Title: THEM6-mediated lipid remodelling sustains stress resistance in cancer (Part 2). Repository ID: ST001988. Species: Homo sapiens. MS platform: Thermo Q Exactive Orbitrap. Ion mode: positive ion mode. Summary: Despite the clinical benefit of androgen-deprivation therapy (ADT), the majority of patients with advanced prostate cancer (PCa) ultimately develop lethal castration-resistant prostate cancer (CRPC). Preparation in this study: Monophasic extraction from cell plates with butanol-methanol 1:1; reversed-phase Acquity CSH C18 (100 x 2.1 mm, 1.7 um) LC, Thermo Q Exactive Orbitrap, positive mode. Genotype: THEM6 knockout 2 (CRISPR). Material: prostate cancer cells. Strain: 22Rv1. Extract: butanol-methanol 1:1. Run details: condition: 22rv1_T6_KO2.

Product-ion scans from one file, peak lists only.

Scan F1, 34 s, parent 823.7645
440.9510, 75; 469.3620, 84; 480.2650, 100

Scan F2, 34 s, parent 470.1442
91.3743, 100; 128.6825, 63; 159.9738, 60; 310.7742, 62

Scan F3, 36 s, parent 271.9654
134.0187, 1; 135.0029, 2; 135.9775, 2; 136.0065, 3; 140.0686, 1;
214.0064, 100; 271.9649, 20

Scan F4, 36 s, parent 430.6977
90.9767, 36; 158.9642, 63; 226.9517, 100

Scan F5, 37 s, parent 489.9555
80.9478, 13; 90.9769, 35; 149.9933, 70; 150.0139, 62; 158.9648, 34;
160.0349, 48; 216.9225, 61; 217.9263, 17; 218.9203, 36; 226.9518, 73;
227.9549, 33; 285.9923, 37; 296.0247, 29; 374.0367, 100

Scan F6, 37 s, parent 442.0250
112.8956, 2; 169.9855, 3; 374.0368, 100; 396.0193, 3

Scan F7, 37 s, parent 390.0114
104.1076, 2; 185.9596, 9; 186.9122, 3; 206.0544, 5; 254.8992, 17;
264.0820, 7; 304.8321, 2; 322.0410, 2; 322.8867, 3; 335.0305, 2;
344.8280, 2; 390.0107, 100

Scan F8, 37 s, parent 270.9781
134.0190, 2; 135.0029, 100; 186.9123, 4; 202.8860, 46; 220.8966, 12

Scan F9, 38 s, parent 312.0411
86.0966, 4; 164.9302, 21; 168.9639, 13; 176.0087, 10; 176.0293, 16;
176.0411, 22; 176.0659, 100; 184.9378, 79; 186.9125, 5; 214.0069, 4;
228.0374, 27; 244.0112, 91; 244.8704, 12; 252.9256, 5

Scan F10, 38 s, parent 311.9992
86.0966, 3; 164.9303, 12; 168.9641, 17; 176.0083, 7; 176.0293, 6;
176.0435, 10; 176.0660, 47; 184.9379, 86; 214.0061, 1; 228.0374, 30;
244.0112, 100; 244.8698, 2; 252.9243, 5; 311.9989, 3

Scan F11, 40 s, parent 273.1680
156.0423, 1; 273.1672, 100

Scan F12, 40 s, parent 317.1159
53.0545, 6; 131.8915, 7; 158.8029, 8; 161.8483, 11; 168.9641, 17;
174.1007, 10; 180.9039, 100; 190.8276, 8; 191.0404, 9; 196.8778, 57;
202.8865, 31; 220.8958, 12; 228.0376, 45; 270.8732, 12

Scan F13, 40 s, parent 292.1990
118.0863, 100; 175.1190, 54; 292.1989, 2

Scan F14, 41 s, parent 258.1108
86.0966, 3; 104.1071, 100; 124.9999, 3; 184.0731, 4; 258.1105, 38

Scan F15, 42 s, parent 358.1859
175.1191, 7; 184.0735, 100; 358.1850, 2

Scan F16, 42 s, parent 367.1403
104.1071, 50; 184.0734, 100; 198.0893, 1; 367.1391, 9

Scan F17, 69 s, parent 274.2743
56.6594, 1; 64.2322, 1; 95.1636, 1; 96.7938, 1; 99.2617, 1;
108.7413, 1; 143.2605, 1; 256.2621, 1; 274.2741, 100

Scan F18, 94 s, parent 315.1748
91.0543, 11; 117.0700, 100; 163.0734, 1

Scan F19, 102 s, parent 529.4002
86.0964, 1; 184.0735, 100; 338.1980, 1; 529.3983, 1

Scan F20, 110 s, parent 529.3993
86.0965, 4; 104.1071, 37; 184.0734, 100; 511.3878, 7; 529.3997, 22

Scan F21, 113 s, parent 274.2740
76.2424, 1; 106.0864, 1; 110.9742, 1; 163.3981, 1; 274.2741, 100

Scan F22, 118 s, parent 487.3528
50.9927, 5; 62.0603, 9; 137.0031, 7; 346.3337, 100

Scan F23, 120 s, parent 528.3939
104.1070, 89; 184.0731, 100; 245.8812, 6; 307.2568, 6; 347.0780, 6;
505.1001, 5; 510.3811, 8; 528.3939, 25

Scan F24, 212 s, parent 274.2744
256.2637, 1; 274.2741, 100

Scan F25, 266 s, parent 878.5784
81.9199, 12; 184.2286, 13; 357.0471, 15; 385.3863, 16; 415.1764, 100;
471.2401, 28; 518.2565, 15; 527.2999, 82; 731.4161, 17; 852.6388, 14

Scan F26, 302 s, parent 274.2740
75.0468, 1; 91.3755, 1; 143.9446, 1; 274.2740, 100

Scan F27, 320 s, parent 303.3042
71.9964, 9; 135.1177, 12; 182.7938, 11; 303.3063, 100

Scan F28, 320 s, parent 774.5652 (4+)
228.0602, 16; 232.1122, 16; 690.8295, 27; 703.4029, 24; 774.5636, 100;
1538.8759, 31; 1591.9728, 33; 2497.8545, 30

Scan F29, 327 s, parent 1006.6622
377.1984, 57; 415.1759, 82; 469.1860, 25; 471.2385, 34; 487.1954, 100;
527.2997, 25; 543.2606, 32; 581.3069, 29; 599.3224, 32; 619.2860, 22;
635.2468, 99; 653.2559, 68; 691.3032, 53; 709.3195, 25

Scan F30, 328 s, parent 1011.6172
71.1681, 2; 90.1961, 2; 90.6792, 2; 105.4311, 3; 145.3599, 3;
305.5275, 2; 311.0180, 3; 540.9865, 3; 1011.6172, 100

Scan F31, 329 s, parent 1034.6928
104.7047, 75; 167.5515, 81; 176.2543, 81; 187.2313, 79; 302.3891, 96;
309.4396, 82; 311.9890, 92; 919.6648, 100

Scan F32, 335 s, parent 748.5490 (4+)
205.2461, 15; 217.1050, 15; 748.5466, 100; 831.5548, 22; 1180.3806, 31;
2197.6484, 27; 2691.9817, 34

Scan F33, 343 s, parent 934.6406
81.8954, 13; 85.8670, 8; 203.1593, 10; 400.3042, 10; 415.1731, 78;
471.2386, 73; 527.3024, 100; 581.2350, 49; 619.2873, 21; 637.2974, 13;
675.3503, 45; 731.4125, 20

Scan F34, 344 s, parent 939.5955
67.0979, 5; 478.0263, 7; 498.7665, 7; 939.5964, 100

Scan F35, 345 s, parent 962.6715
86.9302, 67; 86.9809, 62; 110.1182, 77; 134.1463, 77; 245.7715, 84;
330.8015, 81; 385.8047, 73; 393.4193, 74; 638.2589, 81; 881.7574, 100;
890.0436, 82

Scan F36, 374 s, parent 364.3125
183.1173, 15; 195.1162, 5; 196.1248, 29; 197.1338, 10; 209.1322, 25;
210.1402, 21; 211.1485, 13; 224.1562, 8; 225.1645, 6; 251.1796, 42;
266.8774, 7; 329.6947, 4; 349.2892, 16; 364.3121, 100

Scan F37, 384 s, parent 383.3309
142.9480, 10; 164.9301, 100; 187.1487, 3; 213.1639, 5; 219.1751, 3;
231.1745, 10; 244.8955, 10; 262.9070, 15; 266.8780, 53; 284.8889, 70;
346.8447, 2; 364.8560, 3; 365.3203, 8; 383.3317, 30

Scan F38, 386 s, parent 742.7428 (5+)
263.9581, 4; 279.3590, 6; 528.7774, 57; 546.7881, 100; 600.1924, 7;
626.7542, 8; 2846.9878, 10; 3027.4458, 8; 3665.2666, 9

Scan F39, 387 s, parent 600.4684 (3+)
133.0856, 19; 177.1122, 12; 206.2473, 4; 248.3841, 4; 258.8562, 4;
266.8795, 5; 284.8893, 7; 386.8377, 26; 404.8472, 100; 415.2544, 28;
600.4759, 9; 602.4349, 6; 1158.5535, 7; 1518.4299, 8

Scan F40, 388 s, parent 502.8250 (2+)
88.1119, 13; 164.9295, 23; 188.9718, 3; 266.8788, 17; 284.8888, 58;
306.8701, 6; 368.8280, 23; 382.8635, 4; 386.8375, 100; 404.8474, 73;
407.6070, 3; 439.1483, 3; 540.6278, 4; 552.4269, 3

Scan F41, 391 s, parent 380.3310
59.0140, 1; 105.1083, 1; 113.9902, 1; 114.9807, 1; 140.0434, 1;
195.1231, 2; 217.1982, 1; 282.8804, 3; 380.3314, 100

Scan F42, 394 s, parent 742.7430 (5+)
288.8682, 6; 393.3428, 7; 525.3275, 7; 528.7759, 56; 538.3827, 9;
546.7894, 100; 626.7606, 10; 644.7666, 15; 1206.0894, 9; 2689.5144, 9;
3036.8169, 11; 3457.5859, 11

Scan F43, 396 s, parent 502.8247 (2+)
80.6548, 3; 88.1121, 15; 91.3673, 5; 164.9304, 21; 170.0689, 3;
177.2161, 3; 266.8788, 15; 284.8893, 57; 306.8693, 12; 368.8282, 26;
386.8374, 100; 404.8470, 77; 652.6639, 4; 747.9881, 3

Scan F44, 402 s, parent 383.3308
95.0854, 3; 142.9484, 11; 164.9301, 100; 201.8366, 1; 244.8968, 9;
247.2430, 8; 262.9071, 11; 266.8782, 48; 284.8890, 68; 284.9187, 3;
365.3202, 8; 383.3314, 83

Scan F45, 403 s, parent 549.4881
69.0704, 19; 101.1315, 19; 168.1895, 19; 184.0441, 19; 549.4849, 100

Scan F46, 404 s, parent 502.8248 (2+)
88.1121, 21; 115.2421, 4; 164.9300, 29; 266.8781, 15; 277.0621, 4;
284.8891, 58; 306.8712, 17; 368.8277, 21; 386.8379, 100; 404.8480, 82;
473.1659, 4; 475.3676, 4; 494.5346, 4; 852.3016, 5

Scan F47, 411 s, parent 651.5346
57.9147, 19; 68.0561, 17; 79.0540, 20; 95.0858, 31; 110.9242, 22;
265.2522, 28; 366.9804, 24; 381.9565, 25; 419.2441, 24; 651.5295, 100

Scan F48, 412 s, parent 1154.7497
219.1752, 19; 221.1163, 28; 415.1778, 27; 419.7754, 15; 563.2272, 25;
579.2203, 100; 635.2823, 31; 727.2588, 17; 745.2781, 70; 747.4014, 59;
803.4689, 22; 895.4575, 16; 951.5268, 19

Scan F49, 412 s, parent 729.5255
86.0965, 1; 184.0734, 100; 185.0769, 2

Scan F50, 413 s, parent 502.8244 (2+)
88.1122, 33; 164.9305, 28; 173.9271, 4; 195.8754, 4; 251.1936, 4;
266.8779, 17; 284.8894, 58; 291.7188, 3; 306.8696, 7; 368.8262, 29;
381.4784, 4; 386.8375, 100; 404.8477, 69; 942.0252, 4

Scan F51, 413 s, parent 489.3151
56.0594, 2; 87.9093, 2; 133.0766, 2; 160.0770, 2; 289.8022, 2;
426.0063, 2; 489.3148, 100

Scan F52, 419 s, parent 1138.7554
219.1746, 10; 471.2365, 7; 563.2275, 100; 619.2898, 65; 667.5469, 7;
675.3535, 56; 711.2709, 7; 729.2882, 39; 731.4149, 76; 771.4636, 7;
785.3477, 8; 787.4698, 26; 843.5350, 13; 1121.1566, 6

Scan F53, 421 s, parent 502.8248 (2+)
88.1123, 26; 91.3680, 7; 93.3457, 4; 149.2059, 3; 164.9302, 32;
174.5147, 4; 266.8804, 23; 268.4201, 4; 284.8889, 68; 306.8697, 15;
338.1945, 4; 368.8268, 23; 386.8376, 100; 404.8484, 85

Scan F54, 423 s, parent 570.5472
89.0598, 14; 159.8189, 8; 330.7804, 9; 338.3008, 9; 419.4269, 8;
428.2683, 9; 570.5476, 100

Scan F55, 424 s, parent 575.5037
67.0544, 23; 69.0242, 16; 83.0857, 23; 94.9261, 18; 95.0858, 36;
123.1175, 20; 391.2961, 17; 575.5001, 100

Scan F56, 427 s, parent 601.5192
83.0856, 13; 89.0595, 16; 95.0854, 28; 133.0860, 21; 142.0070, 15;
261.2860, 13; 272.7596, 16; 386.8399, 23; 403.0180, 16; 404.8478, 26;
473.0001, 17; 534.3505, 18; 594.9605, 18; 601.5169, 100

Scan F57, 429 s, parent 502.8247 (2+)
78.5119, 4; 88.1121, 36; 91.3746, 19; 102.4555, 4; 164.9301, 36;
231.0477, 4; 266.8782, 24; 284.8892, 68; 306.8707, 16; 364.8554, 6;
368.8281, 31; 386.8371, 100; 404.8484, 99; 574.7311, 4

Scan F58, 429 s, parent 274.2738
257.8165, 1; 274.2742, 100

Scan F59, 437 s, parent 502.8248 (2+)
70.8315, 3; 88.1121, 30; 156.6107, 3; 164.9296, 33; 188.3626, 3;
208.5741, 3; 217.4353, 3; 266.8779, 18; 284.8891, 57; 306.8713, 11;
368.8271, 26; 386.8362, 100; 404.8480, 76; 471.2176, 3

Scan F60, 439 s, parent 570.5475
69.0696, 5; 71.0855, 7; 81.0699, 8; 89.0601, 7; 95.0856, 9;
109.1014, 7; 202.1612, 5; 227.9272, 6; 272.2956, 8; 275.7031, 5;
352.8464, 6; 447.7245, 6; 510.2653, 5; 570.5493, 100

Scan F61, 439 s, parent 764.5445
59.0497, 2; 70.9636, 2; 102.1278, 3; 184.0731, 9; 195.0031, 100;
237.9149, 3; 397.8743, 2; 439.2417, 3; 529.2501, 2; 570.5456, 16;
592.5236, 4; 623.5018, 12; 764.5379, 14

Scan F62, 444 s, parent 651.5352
67.0544, 17; 71.0857, 12; 79.0545, 14; 79.9385, 12; 81.0705, 15;
81.9464, 14; 91.0546, 14; 185.1809, 13; 463.0891, 14; 469.2375, 13;
527.4079, 14; 546.4486, 18; 651.5284, 100

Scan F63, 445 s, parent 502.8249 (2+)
77.0464, 4; 88.1123, 39; 97.5148, 4; 104.5011, 4; 121.7769, 4;
164.9297, 25; 266.8782, 20; 284.8892, 62; 306.8708, 15; 350.2640, 4;
368.8279, 31; 386.8378, 100; 404.8482, 69; 911.0347, 5

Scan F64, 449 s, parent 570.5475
57.0704, 10; 59.0555, 9; 89.0599, 14; 95.0857, 18; 103.0105, 9;
182.1567, 11; 230.7588, 13; 290.9987, 12; 433.4334, 12; 570.5460, 100

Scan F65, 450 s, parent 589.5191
61.0266, 62; 129.9333, 98; 399.9512, 84; 589.5204, 100

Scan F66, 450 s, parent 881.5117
135.8922, 5; 135.9280, 6; 175.1480, 6; 178.0110, 7; 198.0909, 6;
209.2197, 7; 286.9909, 100; 305.0002, 6; 320.8863, 6; 403.8653, 6;
556.9911, 7; 590.4155, 8; 881.5124, 71

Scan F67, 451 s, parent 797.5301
59.0498, 73; 144.8593, 63; 184.0739, 93; 209.8771, 63; 429.0939, 78;
459.2489, 100; 550.3073, 68

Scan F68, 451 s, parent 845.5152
67.9953, 4; 86.0967, 8; 184.0749, 5; 210.7822, 5; 332.7404, 5;
340.7932, 5; 535.7433, 5; 542.4915, 55; 618.7552, 5; 666.4826, 100;
725.5597, 88; 734.7627, 5; 748.4318, 5

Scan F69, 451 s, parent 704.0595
86.0964, 2; 184.0734, 100; 185.0769, 4

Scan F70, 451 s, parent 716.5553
59.0494, 1; 98.0569, 1; 184.0735, 100; 330.0117, 1; 355.0094, 1;
450.8452, 1; 575.4964, 10; 716.5598, 2

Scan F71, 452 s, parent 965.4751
80.0123, 16; 198.1599, 14; 201.9362, 14; 206.8610, 15; 223.7932, 13;
237.8557, 14; 261.2465, 14; 316.3827, 13; 529.0334, 14; 542.4924, 100;
652.8643, 19; 666.4868, 97; 725.5522, 80

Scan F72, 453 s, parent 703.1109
86.0965, 2; 184.0734, 100

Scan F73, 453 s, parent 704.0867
86.0964, 2; 184.0734, 100; 185.0770, 5

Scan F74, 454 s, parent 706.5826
86.0965, 2; 184.0735, 100; 185.0770, 5; 186.0778, 5

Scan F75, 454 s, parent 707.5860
86.0966, 2; 184.0734, 100; 185.0769, 15; 186.0779, 3

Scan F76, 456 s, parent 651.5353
51.9874, 19; 71.0854, 30; 83.0710, 21; 136.9103, 21; 651.5344, 100

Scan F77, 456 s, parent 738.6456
86.0965, 2; 125.0003, 1; 184.0736, 100

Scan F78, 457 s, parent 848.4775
86.0965, 11; 87.9101, 7; 111.9510, 7; 131.0406, 7; 146.9815, 49;
206.9682, 8; 513.7270, 8; 517.7571, 7; 523.4612, 9; 545.4512, 42;
567.2166, 7; 669.4448, 43; 728.5209, 100; 745.5949, 8

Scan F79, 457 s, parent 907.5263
65.0540, 7; 286.9903, 100; 291.2576, 8; 296.9053, 8; 396.0047, 8;
413.4865, 8; 492.8663, 9; 578.6698, 11; 907.5287, 61

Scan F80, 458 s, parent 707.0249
86.0965, 2; 184.0735, 100; 185.0770, 5

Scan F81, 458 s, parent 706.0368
86.0964, 2; 184.0734, 100

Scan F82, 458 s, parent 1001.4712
188.1685, 59; 214.0469, 53; 286.9913, 100; 581.8481, 62; 881.5145, 83

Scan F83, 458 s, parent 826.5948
86.0965, 4; 146.9818, 5; 184.0735, 100; 191.0472, 2; 226.8899, 2;
372.1244, 2; 523.4714, 3; 545.4559, 8; 579.5967, 2; 669.4436, 4;
728.5217, 10; 826.5955, 9

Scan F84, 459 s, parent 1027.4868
76.0616, 6; 286.9900, 55; 420.3804, 9; 907.5272, 100; 1027.4874, 13

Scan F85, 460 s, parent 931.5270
76.9368, 7; 77.9800, 6; 133.9021, 8; 193.8254, 7; 209.7759, 6;
211.0459, 6; 247.8371, 7; 251.1117, 6; 286.9899, 100; 330.7296, 7;
335.8415, 8; 396.8867, 8; 931.5325, 53

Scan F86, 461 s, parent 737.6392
86.0964, 1; 184.0735, 100; 571.2288, 1

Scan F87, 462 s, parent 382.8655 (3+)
98.5912, 1; 106.0137, 2; 108.6761, 2; 142.9485, 7; 164.9302, 57;
244.8964, 3; 262.9058, 16; 266.8782, 42; 266.9058, 2; 284.8889, 100;
346.8459, 2; 364.8532, 3; 1053.9467, 2; 1086.1874, 2

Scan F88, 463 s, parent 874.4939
86.0962, 9; 87.8788, 7; 146.9819, 54; 549.4871, 13; 571.4683, 51;
616.1546, 9; 695.4649, 71; 754.5377, 100

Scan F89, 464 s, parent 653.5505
57.0704, 13; 81.0697, 18; 91.0543, 13; 95.0855, 14; 105.0704, 11;
109.1015, 12; 248.8594, 12; 268.2905, 11; 344.4172, 11; 443.9727, 11;
542.4379, 11; 653.5473, 100

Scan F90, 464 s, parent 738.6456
86.0968, 1; 184.0735, 100; 461.0797, 1

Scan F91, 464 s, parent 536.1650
73.0471, 5; 91.0575, 2; 149.0452, 21; 167.0556, 18; 221.0841, 3;
223.0631, 5; 239.0952, 6; 281.0505, 20; 299.0618, 100; 341.1110, 2;
344.9763, 8; 359.0286, 9; 415.0370, 25; 503.1070, 9
